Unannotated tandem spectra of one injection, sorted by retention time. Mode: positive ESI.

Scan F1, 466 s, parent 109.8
> {89.3, 87}
> {97.7, 15}
> {98.4, 100}

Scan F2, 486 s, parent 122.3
> {78.8, 10}
> {80.7, 17}
> {101.2, 15}
> {101.9, 100}
> {104.8, 13}
> {109.8, 9}
> {110.6, 28}

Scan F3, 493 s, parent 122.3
> {78.9, 4}
> {80.7, 7}
> {101.3, 11}
> {101.9, 100}
> {104.8, 7}
> {110.0, 7}
> {110.7, 20}

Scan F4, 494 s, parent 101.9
> {81.3, 73}
> {90.2, 100}
> {99.1, 12}

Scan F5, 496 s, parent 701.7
> {457.4, 1}
> {458.6, 1}
> {493.6, 1}
> {591.6, 1}
> {592.7, 1}
> {657.7, 2}
> {658.8, 1}
> {683.6, 11}
> {684.7, 9}
> {701.6, 100}

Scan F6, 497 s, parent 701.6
> {457.6, 1}
> {591.7, 2}
> {592.6, 1}
> {657.7, 2}
> {658.8, 1}
> {683.7, 12}
> {684.8, 6}
> {701.6, 100}

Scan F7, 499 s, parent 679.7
> {209.1, 4}
> {226.2, 2}
> {326.4, 3}
> {336.3, 6}
> {435.4, 16}
> {436.4, 7}
> {452.5, 4}
> {453.5, 4}
> {471.5, 2}
> {562.6, 3}
> {569.7, 2}
> {643.6, 2}
> {661.6, 100}
> {662.7, 33}

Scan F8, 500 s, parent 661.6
> {209.1, 12}
> {210.1, 9}
> {226.3, 4}
> {309.2, 6}
> {326.4, 39}
> {327.4, 3}
> {336.3, 26}
> {337.3, 20}
> {417.5, 6}
> {434.8, 7}
> {435.5, 30}
> {436.4, 54}
> {437.4, 8}
> {452.5, 84}
> {453.6, 24}
> {535.6, 5}
> {550.8, 4}
> {561.6, 15}
> {562.5, 69}
> {563.6, 11}
> {643.6, 100}
> {644.7, 27}

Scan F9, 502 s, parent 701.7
> {457.5, 1}
> {591.6, 1}
> {592.8, 1}
> {657.6, 2}
> {658.7, 1}
> {683.6, 12}
> {684.7, 9}
> {701.6, 100}

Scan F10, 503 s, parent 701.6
> {457.5, 2}
> {493.5, 1}
> {591.7, 2}
> {657.7, 2}
> {658.7, 1}
> {683.6, 10}
> {684.6, 5}
> {699.6, 1}
> {701.6, 100}

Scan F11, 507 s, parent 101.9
> {81.4, 74}
> {90.3, 100}
> {99.2, 10}

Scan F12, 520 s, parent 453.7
> {210.2, 5}
> {227.1, 3}
> {276.9, 3}
> {337.3, 6}
> {340.2, 8}
> {340.9, 3}
> {381.1, 3}
> {390.1, 23}
> {391.0, 2}
> {435.7, 6}
> {444.7, 100}
> {445.6, 8}

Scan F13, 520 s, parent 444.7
> {209.1, 6}
> {210.2, 15}
> {226.2, 8}
> {227.2, 7}
> {228.1, 2}
> {267.8, 2}
> {282.3, 2}
> {323.1, 3}
> {326.5, 3}
> {331.5, 15}
> {332.3, 2}
> {336.2, 17}
> {337.3, 11}
> {339.8, 3}
> {381.1, 16}
> {395.0, 36}
> {422.6, 2}
> {435.6, 100}
> {436.6, 9}

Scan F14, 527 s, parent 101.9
> {81.4, 76}
> {90.3, 100}
> {99.2, 11}
> {101.9, 2}

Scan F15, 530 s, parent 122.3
> {78.9, 5}
> {80.7, 7}
> {101.3, 7}
> {101.9, 100}
> {104.9, 6}
> {110.1, 11}
> {110.8, 19}

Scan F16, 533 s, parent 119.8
> {78.8, 100}
> {90.9, 5}
> {98.9, 30}
> {107.7, 8}
> {108.4, 4}
> {110.2, 5}

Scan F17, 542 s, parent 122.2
> {78.9, 14}
> {80.8, 21}
> {101.0, 10}
> {101.9, 100}
> {104.9, 14}
> {109.7, 16}
> {110.6, 21}
> {122.2, 3}

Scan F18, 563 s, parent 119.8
> {78.9, 100}
> {90.8, 7}
> {98.8, 29}
> {99.4, 5}
> {101.0, 2}
> {102.0, 2}
> {107.7, 8}
> {108.4, 4}
> {110.2, 7}

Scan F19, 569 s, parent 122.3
> {78.8, 8}
> {80.8, 12}
> {101.0, 4}
> {101.9, 100}
> {104.9, 8}
> {109.9, 10}
> {110.7, 20}
> {122.1, 3}

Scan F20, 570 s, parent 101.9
> {81.3, 85}
> {90.2, 100}
> {99.2, 11}
> {101.8, 3}

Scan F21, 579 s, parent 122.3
> {78.9, 7}
> {80.8, 10}
> {101.0, 4}
> {101.9, 100}
> {104.9, 8}
> {110.0, 13}
> {110.8, 17}

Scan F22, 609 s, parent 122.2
> {78.9, 8}
> {80.8, 12}
> {100.8, 5}
> {101.9, 100}
> {104.9, 12}
> {110.1, 18}
> {110.8, 16}

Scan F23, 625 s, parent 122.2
> {78.9, 9}
> {80.8, 15}
> {101.3, 9}
> {101.9, 100}
> {104.8, 13}
> {110.0, 10}
> {110.7, 23}

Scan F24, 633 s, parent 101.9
> {81.4, 75}
> {90.3, 100}
> {99.1, 10}
> {101.9, 3}

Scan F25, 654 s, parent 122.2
> {78.8, 12}
> {80.7, 15}
> {93.9, 2}
> {101.0, 7}
> {101.9, 100}
> {104.9, 11}
> {109.9, 12}
> {110.7, 19}

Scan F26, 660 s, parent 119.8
> {78.8, 100}
> {90.9, 5}
> {98.9, 27}
> {107.8, 4}
> {108.4, 7}
> {110.1, 3}

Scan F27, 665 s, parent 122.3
> {78.9, 5}
> {80.8, 7}
> {100.9, 3}
> {101.8, 100}
> {104.9, 6}
> {109.9, 10}
> {110.7, 17}

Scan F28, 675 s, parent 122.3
> {78.9, 7}
> {80.9, 9}
> {100.8, 3}
> {101.9, 100}
> {104.8, 8}
> {110.1, 13}
> {110.8, 16}

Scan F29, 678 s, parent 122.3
> {78.9, 5}
> {80.8, 8}
> {101.8, 100}
> {104.9, 7}
> {110.2, 10}
> {110.8, 16}

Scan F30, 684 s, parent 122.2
> {78.9, 8}
> {80.8, 11}
> {100.8, 4}
> {101.9, 100}
> {104.9, 11}
> {109.7, 5}
> {110.6, 19}
> {122.1, 4}

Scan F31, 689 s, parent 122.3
> {78.9, 8}
> {80.8, 12}
> {100.9, 3}
> {101.9, 100}
> {104.8, 8}
> {109.9, 7}
> {110.7, 19}

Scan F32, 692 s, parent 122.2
> {78.9, 9}
> {80.8, 11}
> {101.0, 5}
> {101.9, 100}
> {104.8, 10}
> {109.9, 7}
> {110.7, 19}
> {122.1, 2}

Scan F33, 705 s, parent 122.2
> {78.8, 8}
> {80.8, 14}
> {101.3, 15}
> {101.9, 100}
> {104.9, 9}
> {109.8, 5}
> {110.7, 17}
> {122.2, 2}

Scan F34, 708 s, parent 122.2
> {78.9, 9}
> {80.8, 11}
> {94.9, 3}
> {101.0, 5}
> {101.9, 100}
> {104.8, 14}
> {109.9, 3}
> {110.7, 25}
> {122.0, 3}

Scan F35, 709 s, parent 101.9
> {81.3, 73}
> {90.3, 100}
> {99.1, 11}

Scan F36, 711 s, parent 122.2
> {78.9, 8}
> {80.9, 11}
> {100.9, 4}
> {101.9, 100}
> {104.9, 12}
> {109.8, 9}
> {110.7, 23}
> {122.1, 3}

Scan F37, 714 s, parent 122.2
> {78.9, 10}
> {80.2, 2}
> {80.9, 14}
> {100.8, 6}
> {101.9, 100}
> {104.9, 14}
> {110.0, 11}
> {110.7, 22}

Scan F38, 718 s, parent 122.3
> {78.9, 8}
> {80.7, 11}
> {100.9, 4}
> {101.9, 100}
> {104.9, 8}
> {109.9, 6}
> {110.7, 19}

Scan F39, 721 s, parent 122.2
> {78.9, 8}
> {80.9, 12}
> {100.9, 4}
> {101.9, 100}
> {104.9, 11}
> {109.8, 10}
> {110.7, 16}

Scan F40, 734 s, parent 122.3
> {78.9, 5}
> {80.9, 11}
> {101.9, 100}
> {104.9, 7}
> {110.1, 9}
> {110.8, 18}
> {122.1, 3}

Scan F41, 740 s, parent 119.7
> {68.8, 2}
> {78.8, 100}
> {90.9, 10}
> {98.9, 40}
> {107.5, 8}
> {108.2, 6}
> {120.0, 3}

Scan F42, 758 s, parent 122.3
> {78.9, 8}
> {80.9, 10}
> {93.9, 2}
> {101.1, 3}
> {101.9, 100}
> {104.9, 10}
> {110.0, 5}
> {110.7, 16}
> {122.4, 2}

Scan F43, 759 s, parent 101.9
> {81.3, 99}
> {90.3, 100}
> {99.0, 13}
> {101.9, 7}

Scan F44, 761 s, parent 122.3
> {78.8, 4}
> {80.8, 8}
> {101.9, 100}
> {104.9, 6}
> {110.2, 12}
> {110.8, 14}

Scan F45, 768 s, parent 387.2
> {118.9, 17}
> {126.9, 29}
> {137.0, 6}
> {144.9, 9}
> {203.1, 3}
> {214.9, 3}
> {223.1, 2}
> {233.0, 16}
> {245.1, 17}
> {263.1, 50}
> {265.2, 24}
> {281.1, 100}
> {283.1, 2}
> {369.2, 26}

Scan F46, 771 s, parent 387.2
> {118.9, 17}
> {126.8, 20}
> {137.0, 6}
> {144.9, 10}
> {203.1, 5}
> {215.1, 2}
> {223.1, 2}
> {233.1, 18}
> {245.0, 15}
> {263.1, 49}
> {265.2, 24}
> {281.2, 100}
> {369.2, 33}

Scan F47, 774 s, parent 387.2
> {119.0, 16}
> {126.9, 28}
> {137.0, 8}
> {145.0, 10}
> {203.1, 2}
> {217.4, 2}
> {223.2, 2}
> {233.0, 16}
> {245.1, 14}
> {263.0, 47}
> {265.2, 24}
> {281.2, 100}
> {283.3, 2}
> {369.4, 31}

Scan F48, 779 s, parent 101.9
> {81.4, 81}
> {90.4, 100}
> {99.1, 11}

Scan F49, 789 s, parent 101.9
> {81.3, 86}
> {90.2, 100}
> {99.1, 12}

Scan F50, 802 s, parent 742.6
> {449.4, 19}
> {461.4, 6}
> {621.6, 3}
> {639.5, 15}
> {657.5, 85}
> {675.5, 100}
> {689.4, 3}

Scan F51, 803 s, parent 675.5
> {265.2, 4}
> {387.2, 2}
> {405.4, 4}
> {449.3, 9}
> {461.5, 12}
> {515.5, 6}
> {603.5, 3}
> {621.6, 9}
> {639.5, 26}
> {657.6, 100}

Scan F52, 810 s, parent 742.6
> {449.3, 16}
> {461.4, 6}
> {531.3, 2}
> {621.5, 3}
> {639.5, 13}
> {657.5, 81}
> {675.5, 100}
> {689.5, 2}
> {707.6, 2}

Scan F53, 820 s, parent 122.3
> {78.9, 8}
> {80.9, 11}
> {94.9, 2}
> {101.8, 100}
> {104.9, 8}
> {109.8, 3}
> {110.6, 23}
> {122.2, 2}

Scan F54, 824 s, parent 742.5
> {349.3, 2}
> {407.4, 3}
> {449.4, 14}
> {461.4, 6}
> {621.5, 2}
> {639.6, 13}
> {657.5, 88}
> {675.5, 100}
> {689.5, 3}
> {707.3, 3}

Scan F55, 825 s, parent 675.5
> {265.2, 7}
> {387.3, 2}
> {405.3, 4}
> {449.4, 12}
> {461.4, 11}
> {497.4, 2}
> {515.5, 7}
> {621.6, 15}
> {639.5, 31}
> {657.5, 100}

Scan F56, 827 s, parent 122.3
> {78.9, 10}
> {80.8, 15}
> {93.8, 2}
> {101.2, 6}
> {101.9, 100}
> {104.9, 10}
> {109.8, 6}
> {110.7, 23}

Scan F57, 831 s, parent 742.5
> {407.4, 3}
> {449.4, 17}
> {461.4, 6}
> {621.6, 3}
> {639.5, 12}
> {657.5, 76}
> {675.5, 100}
> {689.6, 3}

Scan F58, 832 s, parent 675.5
> {265.2, 4}
> {405.2, 6}
> {449.4, 12}
> {461.5, 11}
> {497.6, 2}
> {515.5, 7}
> {531.3, 3}
> {603.4, 2}
> {621.6, 12}
> {639.6, 32}
> {657.5, 100}

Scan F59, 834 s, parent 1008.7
> {425.4, 4}
> {429.4, 7}
> {431.4, 6}
> {443.4, 4}
> {449.4, 45}
> {451.4, 4}
> {497.5, 4}
> {515.4, 11}
> {531.4, 6}
> {577.6, 5}
> {595.6, 4}
> {603.6, 6}
> {621.6, 42}
> {639.5, 81}
> {657.6, 100}
> {671.6, 4}
> {727.7, 45}
> {745.6, 5}
> {923.7, 72}
> {941.2, 10}
> {941.8, 75}
> {959.9, 9}

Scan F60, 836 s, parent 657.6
> {225.1, 4}
> {247.2, 4}
> {248.9, 3}
> {329.1, 4}
> {393.3, 3}
> {413.6, 3}
> {425.5, 10}
> {429.4, 10}
> {435.7, 3}
> {443.4, 8}
> {449.2, 13}
> {451.4, 7}
> {489.5, 8}
> {513.4, 4}
> {531.3, 3}
> {565.5, 3}
> {577.6, 4}
> {595.5, 3}
> {603.6, 5}
> {613.7, 10}
> {621.6, 18}
> {639.6, 100}

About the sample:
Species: Celastrus orbiculatus
Acquired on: Thermo LTQ
Data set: 20200424 Celastrace orbiculatus CBNU
